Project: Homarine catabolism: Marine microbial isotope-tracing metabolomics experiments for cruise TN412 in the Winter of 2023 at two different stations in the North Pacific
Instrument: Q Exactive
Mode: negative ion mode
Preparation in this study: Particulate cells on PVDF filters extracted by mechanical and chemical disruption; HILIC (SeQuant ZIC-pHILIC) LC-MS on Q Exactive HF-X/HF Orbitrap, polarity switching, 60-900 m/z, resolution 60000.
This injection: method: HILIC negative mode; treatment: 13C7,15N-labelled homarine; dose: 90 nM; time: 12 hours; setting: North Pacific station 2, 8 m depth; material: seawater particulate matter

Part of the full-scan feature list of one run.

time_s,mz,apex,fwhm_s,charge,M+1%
673,345.130,4.9e4,10,-,-
674,112.984,1.4e5,42,-,-
674,286.107,2.6e5,6,1,14
674,236.114,1.7e5,7,1,16
675,148.863,2.4e5,6,-,-
675,118.050,1.9e5,4,-,-
675,179.093,1.0e5,6,-,-
675,114.919,5.2e4,21,-,-
676,110.925,3.3e5,14,-,-
676,112.922,2.5e5,35,-,-
676,88.003,2.4e5,20,-,-
676,210.931,1.3e5,5,-,-
676,126.903,1.3e5,34,-,-
676,92.959,1.3e5,11,-,-
676,61.115,1.2e5,4,-,-
676,286.912,9.6e4,3,-,-
676,150.886,8.1e4,4,-,-
676,312.909,6.4e4,3,-,-
676,330.919,6.1e4,4,-,-
676,152.883,5.8e4,4,-,-
676,113.923,4.7e4,4,-,-
676,232.924,4.3e4,6,-,-
676,62.984,4.3e4,27,-,-
677,208.934,2.9e5,5,-,-
677,159.905,1.9e5,5,-,-
677,215.033,1.7e5,5,-,-
677,135.894,8.0e4,10,-,-
677,94.956,5.5e4,10,-,-
677,217.030,4.9e4,25,-,-
678,172.829,3.0e5,9,1,9
678,182.929,2.2e5,4,-,-
678,184.927,1.1e5,4,-,-
678,108.936,8.0e4,10,-,-
678,312.131,7.4e4,9,-,-
678,150.950,4.8e4,7,-,-
678,167.836,4.3e4,9,-,-
679,168.835,3.0e5,9,-,-
679,87.008,8.5e4,26,-,-
679,119.946,7.9e4,10,-,-
680,197.807,4.1e5,4,-,-
680,195.810,2.7e5,4,-,-
680,199.805,1.9e5,6,-,-
680,61.017,1.7e5,9,-,-
680,74.961,8.1e4,17,-,-
680,72.992,5.6e4,13,-,-
680,176.825,4.2e4,7,-,-
681,61.001,2.5e5,13,-,-
681,214.080,8.7e4,10,-,-
681,198.924,5.5e4,16,-,-
686,85.028,1.6e5,15,-,-
687,101.060,1.5e5,96,-,-
688,166.054,4.0e5,185,1,9
688,115.039,1.3e5,18,-,-
688,195.051,7.4e4,12,-,-
689,243.099,1.7e5,12,-,-
689,61.027,5.3e4,7,-,-
690,121.051,3.5e5,12,-,-
690,76.987,2.1e5,4,-,-
690,84.019,8.6e4,8,-,-
690,188.057,7.4e4,6,-,-
690,154.061,7.2e4,16,-,-
690,143.035,4.6e4,28,-,-
690,203.093,4.3e4,13,-,-
690,125.010,6.3e4,13,-,-
690,61.027,5.2e4,18,-,-
692,330.061,5.9e4,20,-,-
692,163.999,4.2e4,9,-,-
693,126.002,1.6e5,10,-,-
693,79.956,1.2e5,13,-,-
694,88.039,2.1e5,9,-,-
694,128.034,5.1e4,41,-,-
695,96.976,1.4e5,18,-,-
695,125.003,6.6e4,10,-,-
697,165.040,1.4e5,12,-,-
697,130.027,5.3e4,9,-,-
697,116.034,5.0e4,38,-,-
697,135.970,4.7e4,57,-,-
698,318.096,3.5e5,11,1,12
698,202.073,1.3e5,5,-,-
698,256.096,1.2e5,10,-,-
698,197.022,1.2e5,11,-,-
698,160.051,1.0e5,10,-,-
698,137.046,7.8e4,11,-,-
698,138.019,6.5e4,28,-,-
698,225.089,5.5e4,11,-,-
698,199.062,5.4e4,6,-,-
698,76.003,5.3e4,7,-,-
698,193.073,5.2e4,7,-,-
698,94.040,5.1e4,11,-,-
698,242.080,4.8e4,10,-,-
698,239.105,4.8e4,9,-,-
698,122.071,4.5e4,10,-,-
698,149.054,4.5e4,6,-,-
698,135.019,4.4e4,20,-,-
699,87.044,2.8e5,64,-,-
699,125.035,1.1e5,6,-,-
699,78.958,7.1e4,14,-,-
699,142.040,5.7e4,6,-,-
699,188.093,5.0e4,22,-,-
700,214.081,1.3e5,26,-,-
700,192.988,4.6e4,12,-,-
701,210.931,1.6e5,11,-,-
701,95.975,1.3e5,27,-,-
701,196.062,4.2e4,25,-,-
702,71.013,4.7e5,11,-,-
702,95.979,4.2e5,19,-,-
702,208.934,3.9e5,11,-,-
702,93.033,3.1e5,70,-,-
702,174.954,1.4e5,10,-,-
702,321.049,1.2e5,10,-,-
702,150.937,6.1e4,20,-,-
702,152.995,4.8e4,12,-,-
703,96.976,2.9e5,18,-,-
703,61.001,2.9e5,5,-,-
703,173.957,2.2e5,9,-,-
703,232.925,1.9e5,9,-,-
703,194.905,1.4e5,19,-,-
703,134.960,1.3e5,14,-,-
703,286.912,1.1e5,8,-,-
703,178.036,1.0e5,13,-,-
703,92.049,9.5e4,33,-,-
703,96.984,8.2e4,17,-,-
703,78.966,7.1e4,17,-,-
703,194.939,5.8e4,9,-,-
703,117.091,5.3e4,10,-,-
703,288.909,5.0e4,10,-,-
703,61.036,5.0e4,6,-,-
703,209.934,4.5e4,10,-,-
704,155.946,9.2e4,12,-,-
704,235.953,5.4e4,13,-,-
705,61.018,1.7e5,9,-,-
705,77.968,8.0e4,21,-,-
705,170.996,6.5e4,36,-,-
705,145.013,6.3e4,8,-,-
705,61.004,6.2e4,12,-,-
705,61.017,4.0e5,7,-,-
706,116.927,2.8e5,199,-,-
706,101.023,8.8e4,18,-,-
707,146.024,5.6e4,32,-,-
708,138.032,1.0e5,7,-,-
708,61.036,6.1e4,4,-,-
708,118.050,4.4e4,9,-,-
710,211.037,2.1e5,10,-,-
710,61.027,6.6e4,34,-,-
711,214.081,1.3e5,12,-,-
711,280.104,7.3e4,12,-,-
712,276.102,9.8e4,12,-,-
712,127.050,5.8e4,19,-,-
713,145.061,4.2e5,10,-,-
713,289.042,5.8e4,10,-,-
714,80.964,3.6e5,118,-,-
715,61.001,3.7e5,35,-,-
715,167.043,4.7e4,14,-,-
716,195.050,2.0e5,9,-,-
716,289.054,1.3e5,10,-,-
716,329.035,4.5e4,9,-,-
717,123.055,2.8e5,33,-,-
717,241.012,4.6e4,10,-,-
718,122.035,3.4e5,13,-,-
718,118.040,3.3e5,15,-,-
718,147.067,2.0e5,12,-,-
718,331.115,1.8e5,8,-,-
718,76.987,1.4e5,12,-,-
718,127.050,8.7e4,19,-,-
718,114.019,8.6e4,20,-,-
718,94.004,5.6e4,8,-,-
718,204.089,5.6e4,24,-,-
719,66.008,3.1e5,22,-,-
719,175.062,2.5e5,20,-,-
719,124.051,2.2e5,53,-,-
719,149.046,1.7e5,19,-,-
719,116.024,1.5e5,26,-,-
719,108.056,1.1e5,22,-,-
719,165.077,7.3e4,15,-,-
719,225.089,7.0e4,11,-,-
719,287.125,6.3e4,8,-,-
719,117.020,6.2e4,15,-,-
719,107.037,6.0e4,28,-,-
719,196.062,5.8e4,51,-,-
719,169.051,5.6e4,16,-,-
719,123.019,5.6e4,21,-,-
719,72.008,5.1e4,53,-,-
719,131.035,4.1e5,25,-,-
719,171.067,3.7e5,20,1,10
719,146.071,2.1e5,24,-,-
719,189.078,1.9e5,16,-,-
719,119.024,1.6e5,10,-,-
719,187.062,1.5e5,21,-,-
719,173.083,1.4e5,24,-,-
719,198.078,1.4e5,22,-,-
719,135.055,1.2e5,23,-,-
719,202.073,1.2e5,16,-,-
719,184.062,1.1e5,9,-,-
719,164.046,1.0e5,7,-,-
719,174.078,1.0e5,7,-,-
719,135.067,1.0e5,17,-,-
719,173.046,9.0e4,24,-,-
719,200.094,8.7e4,8,-,-
719,179.057,7.9e4,6,-,-
719,228.089,7.3e4,21,-,-
